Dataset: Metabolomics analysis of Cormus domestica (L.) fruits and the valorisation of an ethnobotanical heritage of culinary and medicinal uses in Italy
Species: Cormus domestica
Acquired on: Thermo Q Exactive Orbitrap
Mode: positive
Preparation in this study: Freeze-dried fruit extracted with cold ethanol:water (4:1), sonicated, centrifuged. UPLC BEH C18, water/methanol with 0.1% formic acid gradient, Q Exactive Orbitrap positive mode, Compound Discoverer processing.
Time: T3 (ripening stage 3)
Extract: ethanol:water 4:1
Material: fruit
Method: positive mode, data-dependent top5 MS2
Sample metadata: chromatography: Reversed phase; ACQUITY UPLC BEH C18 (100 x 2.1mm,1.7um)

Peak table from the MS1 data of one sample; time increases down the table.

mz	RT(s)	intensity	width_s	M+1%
223.1690	485	1.8e6	4	-
239.1252	485	5.7e6	4	12
346.3103	485	4.1e6	3	-
217.1433	485	2.8e6	4	-
245.1511	485	1.9e6	6	14
383.1677	485	1.5e6	4	-
362.3052	485	1.1e6	6	-
363.2140	485	8.3e5	8	-
228.2320	485	7.0e5	3	-
261.1460	486	2.2e6	4	-
247.1667	486	1.4e6	6	-
207.1742	486	1.0e6	6	-
411.2353	486	8.5e5	15	-
225.1848	486	7.3e5	13	-
221.1536	486	6.9e5	7	-
385.2560	486	5.6e5	3	-
141.9585	487	3.8e6	3	-
267.1930	487	2.9e6	4	-
239.1641	487	1.3e6	5	-
205.1586	487	8.5e5	5	-
105.0333	487	8.4e5	3	-
227.2003	487	5.4e5	5	-
349.1984	488	1.0e6	17	-
281.2087	488	9.6e5	4	-
243.1953	488	8.4e5	4	-
305.2086	488	5.9e5	6	-
134.9963	489	6.4e6	87	-
348.3259	489	5.7e6	7	24
251.1615	489	2.7e6	4	-
291.1565	489	2.3e6	4	-
247.1303	489	2.1e6	4	-
269.1746	489	1.4e6	4	-
207.1380	489	1.3e6	3	-
527.3344	489	1.2e6	4	-
319.1878	489	1.1e6	10	-
235.1301	490	9.9e5	6	-
143.9965	490	6.7e5	183	-
125.9861	491	4.8e6	33	-
319.1515	491	4.4e6	3	-
297.1694	491	3.9e6	4	18
308.1853	491	1.6e6	3	-
330.1674	491	1.5e6	4	-
367.1725	491	1.3e6	4	-
160.0054	491	1.2e6	176	-
219.0264	491	7.0e5	102	-
183.1742	491	5.2e5	10	-
346.3102	492	4.1e6	4	25
355.2454	492	1.5e6	3	-
246.2426	492	1.5e6	3	-
143.0336	492	8.2e5	42	-
151.0051	493	4.7e6	233	-
253.1408	493	1.3e6	5	-
272.2583	493	5.1e5	3	-
263.0560	493	2.0e6	17	-
227.1640	493	2.0e6	6	15
249.2059	493	1.8e6	4	-
194.1175	493	1.2e6	6	-
195.1379	493	1.2e6	7	-
149.1324	493	6.1e5	13	-
348.9899	494	1.6e6	4	-
350.9869	494	1.5e6	4	-
327.0080	494	1.2e6	4	-
425.2144	494	1.2e6	15	20
329.0050	494	1.1e6	5	-
223.0634	494	8.5e5	17	-
352.9838	494	5.3e5	3	-
255.1565	495	6.3e6	4	14
407.2402	495	5.2e5	50	-
171.1378	496	1.3e6	6	-
277.1431	496	1.3e6	4	-
364.3207	496	6.3e5	9	-
423.1986	496	6.1e5	3	-
317.1358	497	6.7e6	4	17
237.1458	497	2.7e6	5	-
149.0231	497	1.4e6	6	-
311.1829	497	1.2e6	6	-
215.1640	497	7.2e5	6	-
172.1694	497	2.4e6	5	-
194.1513	497	8.5e5	4	-
141.9585	498	3.9e6	6	-
276.2685	498	3.6e6	3	-
267.1565	498	2.7e6	5	-
348.2743	498	2.6e6	4	-
295.2267	498	2.4e6	4	17
163.0388	498	1.5e6	4	-
369.1953	498	7.2e5	6	-
181.1585	498	6.6e5	6	-
213.1847	498	6.4e5	10	-
375.2122	498	6.2e5	11	-
273.2058	498	5.7e5	3	-
313.2371	498	5.5e5	5	-
253.1796	499	2.7e6	5	16
259.0940	499	2.4e6	4	-
227.1640	499	1.5e6	6	-
409.2194	499	1.4e6	16	24
275.1616	500	4.2e6	4	17
351.2140	500	1.9e6	7	18
235.1682	500	8.9e5	11	-
336.2896	500	6.8e5	4	-
346.3103	501	4.7e6	3	22
263.1253	501	2.1e6	4	-
181.1222	501	1.1e6	6	-
211.1329	501	7.3e5	4	-
527.3341	501	3.3e6	4	30
367.1724	501	9.7e5	6	-
469.3308	501	7.6e5	4	-
299.1828	502	2.3e6	3	-
333.1669	502	5.4e5	7	-
321.2035	503	9.5e5	10	-
427.2302	503	5.4e5	6	-
132.9581	504	5.8e6	230	-
141.9584	504	3.7e6	6	-
348.3259	504	3.4e6	6	-
311.2193	504	2.4e6	3	-
244.2270	504	2.0e6	4	-
305.2086	504	1.4e6	5	-
187.1327	504	1.3e6	6	-
271.2266	504	1.3e6	4	-
191.1793	504	1.2e6	4	-
201.1483	504	1.1e6	5	-
272.2582	504	1.1e6	6	-
253.2160	504	9.6e5	4	-
151.1480	504	6.9e5	5	-
255.1564	505	6.3e6	5	13
267.1565	505	1.4e6	4	-
317.1358	505	8.3e5	4	-
307.1878	506	1.8e6	6	16
385.2196	506	1.0e6	3	-
170.0962	506	7.9e5	6	-
245.1746	506	5.4e5	3	-
285.2059	506	5.4e5	6	-
299.2214	507	5.9e5	6	-
227.1639	508	3.1e6	4	15
351.1776	508	1.9e6	4	-
140.0681	508	1.6e6	100	-
209.1536	508	1.5e6	4	-
343.2089	508	1.2e6	3	-
246.2426	508	5.3e5	3	-
505.3342	509	8.1e5	6	-
143.1065	510	3.8e6	4	-
317.1722	510	3.0e6	4	18
252.2320	510	2.1e6	3	-
277.1789	510	1.4e6	5	-
348.3259	511	3.3e6	3	26
415.2112	511	3.1e6	3	-
453.1670	511	1.7e6	3	-
149.0960	511	1.0e6	4	-
467.2614	511	6.2e5	60	-
346.3102	512	5.2e6	4	26
141.9584	513	3.8e6	3	-
306.2637	513	1.4e6	3	-
228.2320	513	8.9e5	4	-
319.1879	513	8.4e5	6	-
311.2196	513	7.5e5	5	-
383.1997	513	7.0e5	3	-
307.2242	514	5.3e6	3	20
267.2317	514	1.3e6	4	-
167.0703	514	1.3e6	4	-
105.0334	514	2.4e6	3	-
263.1616	514	1.2e6	5	-
258.2790	515	7.8e5	3	-
341.1569	516	5.2e6	4	16
319.1751	516	7.5e5	4	-
353.2297	517	3.9e6	3	17
275.1616	517	2.2e6	4	-
253.1797	517	1.5e6	4	-
265.1773	517	9.7e5	9	-
195.1379	517	8.7e5	5	-
615.4035	518	2.3e6	3	37
637.3852	518	1.4e6	3	-
327.1785	518	1.1e6	4	-
308.1853	518	1.0e6	3	-
330.1673	518	9.5e5	3	-
253.1408	518	5.2e6	4	-
231.1588	518	2.1e6	4	-
247.1667	518	7.7e5	4	-
331.1878	518	5.7e5	4	-
125.9861	519	4.3e6	25	-
335.2190	519	3.9e6	9	20
129.1272	519	2.7e6	4	-
281.1721	519	1.1e6	4	-
313.2370	519	9.8e5	8	-
299.1616	520	5.8e6	3	17
348.3258	520	5.3e6	3	23
318.3000	520	4.3e6	4	-
221.1170	520	2.5e6	3	-
277.1792	520	1.6e6	4	-
309.2053	520	1.4e6	5	-
361.2345	520	8.7e5	6	-
294.2062	520	8.5e5	3	-
301.1320	520	5.8e5	3	-
255.1354	520	5.1e5	3	-
199.1690	521	5.0e6	3	12
111.1167	521	4.0e6	4	-
267.1564	521	1.3e6	4	-
349.1983	521	1.3e6	5	-
217.1796	521	1.2e6	4	-
393.2245	521	8.0e5	19	-
251.1978	522	1.9e6	5	-
362.3260	522	9.3e5	3	-
290.2840	523	2.1e6	3	-
172.1694	523	3.5e6	3	-
338.2606	523	1.6e6	13	24
194.1513	523	1.4e6	3	-
362.3051	523	7.0e5	3	-
273.1096	524	1.1e6	3	-
272.2582	524	9.5e5	4	-
119.0844	525	1.6e6	4	-
317.2085	525	1.3e6	6	-
228.2320	526	6.3e5	6	-
476.2640	526	6.0e6	4	26
119.0852	526	5.3e6	3	-
135.0802	526	4.3e6	4	-
243.0958	526	3.7e6	3	21
446.2536	526	3.6e6	4	30
462.2483	526	3.4e6	4	28
867.3710	526	3.3e6	4	51
444.2377	526	3.1e6	4	27
499.1635	526	2.9e6	4	-
846.4418	526	2.8e6	3	-
281.1382	526	2.8e6	4	-
488.3004	526	2.1e6	4	33
523.1301	526	1.9e6	4	-
505.1806	526	1.7e6	4	-
515.1361	526	1.4e6	4	-
236.0879	526	1.1e6	3	-
525.1266	526	9.5e5	3	-
483.1862	526	9.1e5	3	-
329.2298	526	8.2e5	6	-
247.5960	526	7.5e5	3	-
227.0824	526	6.7e5	3	-
502.2798	526	6.6e5	3	-
133.0644	526	5.2e5	3	-
614.4412	527	3.1e6	3	-
333.2034	527	1.1e6	5	-
274.2738	527	8.7e5	4	-
458.2531	527	6.5e5	3	-
490.2795	527	5.4e5	3	-
173.9847	528	4.9e6	13	-
197.1535	528	7.4e5	5	-
340.3571	528	6.8e5	5	-
318.2789	529	2.4e6	3	-
211.1691	529	8.7e5	12	-
247.0123	529	5.1e5	185	-
141.9584	530	3.3e6	6	-
186.2214	530	1.3e6	4	-
233.1510	530	6.5e5	13	-
419.2400	530	1.5e6	3	-
301.2848	530	1.3e6	5	-
212.2371	530	1.2e6	4	-
207.1351	530	1.1e6	3	-
167.1428	530	5.1e5	5	-
223.1664	531	1.4e6	3	-
263.1978	531	1.1e6	7	-
509.3235	531	8.7e5	3	-
321.1670	531	8.1e5	3	-
203.1793	531	5.4e5	4	-
183.1741	531	5.3e5	9	-
102.1276	532	6.3e6	132	-
323.2190	532	3.6e6	8	18
243.1354	532	6.1e5	7	-
296.2195	533	2.6e6	3	-
186.1850	533	1.9e6	4	-
228.1956	533	1.3e6	3	-
302.2837	533	7.1e5	10	-
208.1669	533	6.8e5	3	-
145.0494	534	5.3e6	6	-
335.2190	534	3.1e6	6	20
295.2266	534	1.7e6	7	21
330.2636	534	1.3e6	5	-
254.2476	535	4.8e6	3	17
241.1770	535	1.6e6	3	-
361.1981	535	1.4e6	3	-
247.1666	535	1.1e6	4	-
367.2454	535	9.4e5	15	-
239.2003	535	5.5e5	11	-
271.2265	535	3.0e6	4	18
257.2108	535	1.6e6	7	-
237.1457	535	1.3e6	5	-
217.1042	535	8.5e5	128	-
265.1408	535	7.8e5	6	-
211.2054	535	6.6e5	7	-
193.1949	535	6.1e5	6	-
74.0963	537	6.5e6	119	-
141.9584	537	3.0e6	6	-
265.1772	537	1.9e6	6	14
321.2399	537	4.9e5	7	-
249.1822	538	5.9e6	3	-
221.1171	538	2.6e6	3	-
294.2062	538	2.4e6	3	-
191.1792	538	1.4e6	3	-
337.2346	538	1.3e6	9	-
209.1898	538	1.1e6	3	-
198.1850	538	9.4e5	3	-
153.1272	538	8.0e5	5	-
331.1877	538	7.7e5	3	-
283.1879	538	6.4e5	4	-
161.0959	538	6.4e5	3	-
230.2477	539	5.8e6	3	-
259.1303	539	7.1e5	3	-
319.2242	539	6.4e6	3	20
297.2424	539	3.6e6	4	18
141.9584	539	3.1e6	19	-
453.1671	539	2.8e6	3	-
289.1791	539	1.1e6	7	-
279.2315	539	5.1e5	6	-
359.2400	540	6.2e6	3	17
415.2111	540	5.4e6	3	26
354.2846	540	4.4e6	3	-
149.0959	540	4.0e6	4	-
325.2355	540	6.3e5	15	-
318.2789	541	5.0e6	3	-
173.9847	541	4.4e6	4	-
338.2609	541	3.1e6	6	-
340.2581	541	9.6e5	5	-
227.1639	542	6.2e6	3	14
295.2269	542	3.1e6	3	-
195.1378	542	2.9e6	3	-
330.2634	542	2.2e6	3	-
277.2160	542	1.4e6	3	-
409.2557	542	1.4e6	10	24
309.2427	542	1.3e6	3	-
259.1662	542	9.5e5	6	-
274.2736	542	9.4e5	3	-
149.1324	542	9.0e5	4	-
221.1510	542	6.3e5	6	-
177.1272	542	5.7e5	3	-
249.1822	543	6.3e6	3	15
348.3257	543	4.9e6	3	27
76.0737	543	3.2e6	4	-
212.2369	543	2.6e6	3	-
333.2033	543	1.6e6	6	-
134.0963	543	1.1e6	4	-
365.2291	543	1.1e6	9	-
143.0336	543	9.1e5	49	-
306.8938	543	8.8e5	3	-
209.1533	543	8.7e5	5	-
135.1166	543	8.3e5	5	-
269.1724	543	8.2e5	5	-
223.2055	543	6.7e5	5	-
145.0494	543	4.8e6	23	-
91.0524	543	2.8e6	4	-
311.1612	543	1.3e6	7	-
74.0599	543	1.1e6	218	-
165.9878	543	6.3e5	149	-
290.9864	543	5.0e5	164	-
221.1897	544	9.7e5	4	-
265.2138	544	8.0e5	6	-
261.1829	544	7.3e5	6	-
241.1771	545	5.3e6	3	-
173.9847	545	4.3e6	12	-
183.1353	545	2.5e6	3	-
270.2424	545	5.4e5	5	-
292.2244	546	1.4e6	5	-
471.3466	547	5.5e6	3	33
302.2841	547	2.9e6	3	-
325.1984	547	2.9e6	4	-
140.0680	547	1.9e6	27	-
453.3359	547	1.8e6	3	-
267.1565	547	1.5e6	4	-
579.3273	547	9.5e5	3	-
605.3358	547	9.5e5	3	-
259.1302	547	5.3e5	3	-
338.2605	547	2.8e6	4	22
272.2582	547	2.1e6	3	-
405.2607	547	6.6e5	6	-
213.1456	548	7.6e5	12	-
345.2033	548	5.3e5	3	-
257.1509	549	2.5e6	3	-
290.2840	549	2.0e6	3	-
267.1929	549	8.9e5	8	-
365.1356	551	1.8e6	3	-
337.0746	551	1.6e6	14	21
331.1877	551	1.6e6	3	-
323.2556	551	8.1e5	6	-
163.0752	551	6.0e5	3	-
219.0263	551	5.9e5	39	-
241.2159	551	5.8e5	18	-
277.1796	551	6.1e6	4	20
161.0959	551	2.0e6	4	-
203.1064	551	1.3e6	3	-
162.9915	551	1.3e6	174	-
125.9861	552	4.2e6	54	-
203.0486	552	9.1e5	5	-
397.2558	552	5.8e5	10	-
437.1930	553	4.3e6	4	27
129.0520	553	4.3e6	53	-
361.1981	553	1.7e6	4	-
245.1745	553	4.9e5	6	-
293.2088	554	2.6e6	6	-
267.1564	554	2.2e6	4	-
287.1980	554	1.4e6	6	-
353.2298	554	8.7e5	11	-
339.2157	554	6.8e5	6	-
285.2422	554	6.5e5	5	-
249.1847	555	5.1e6	4	-
271.1666	555	2.3e6	4	18
301.1772	555	1.4e6	4	-
378.3211	555	1.1e6	3	-
296.2213	555	5.3e5	5	-
